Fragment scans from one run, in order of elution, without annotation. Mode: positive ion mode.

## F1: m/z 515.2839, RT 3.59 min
    Product m/z    Relative (%)
===============================
        70.0654               7
        86.0966               7
        91.8887               6
       109.0651               6
       109.1014               6
       123.0445               8
       166.0861               9
       180.1021              14
       345.1449              13
       515.2838             100

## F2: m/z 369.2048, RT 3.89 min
    Product m/z    Relative (%)
===============================
        95.0855             100
       105.0697              60
       109.1014              99
       121.1014              58
       133.1014              56
       229.0748              74
       241.1953              57
       259.2052              82
       277.2164              68
       351.1839              59

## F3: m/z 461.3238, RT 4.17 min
    Product m/z    Relative (%)
===============================
        81.0700               8
        85.0285               7
        95.0856               9
        97.1013               6
       109.1014               5
       119.0859               5
       121.1014               5
       162.1126              10
       290.2104               7
       461.3237             100

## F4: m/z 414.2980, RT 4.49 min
    Product m/z    Relative (%)
===============================
        81.0701               7
       109.1016               6
       119.0856               9
       123.0809               5
       123.1172               7
       129.0550               7
       135.1170               5
       200.1654               5
       368.3163               6
       414.2987             100

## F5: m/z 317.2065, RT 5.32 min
    Product m/z    Relative (%)
===============================
        81.0702               4
        83.0856               3
        95.0855               4
        97.0649               4
        99.0441               3
       109.0650               4
       109.1014               4
       121.1016               4
       123.0805               4
       317.2065             100

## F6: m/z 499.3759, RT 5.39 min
    Product m/z    Relative (%)
===============================
        90.9765              15
        93.0701               8
       107.0857               6
       119.0856               7
       121.1015               6
       158.9644              13
       226.9510              13
       402.8128               7
       469.3672              10
       499.3752             100

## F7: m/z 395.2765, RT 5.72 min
    Product m/z    Relative (%)
===============================
        72.0810               8
        81.0699               6
        86.0964               5
        95.0855               6
        97.0647               4
       119.0859               6
       134.0455               4
       149.0603               4
       233.0845               4
       395.2767             100

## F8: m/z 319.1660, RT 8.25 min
    Product m/z    Relative (%)
===============================
        90.9766               6
       184.8893             100
       252.8761              17
       319.1666              75

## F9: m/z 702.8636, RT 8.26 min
    Product m/z    Relative (%)
===============================
        90.9766              53
       158.9641              52
       226.9514             100
       362.9261              13

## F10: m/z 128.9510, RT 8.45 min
    Product m/z    Relative (%)
===============================
        77.9989              12
        86.0065               6
        87.0041             100
        88.9526               6
        96.0093               7
       111.9684               4
       113.9638              60
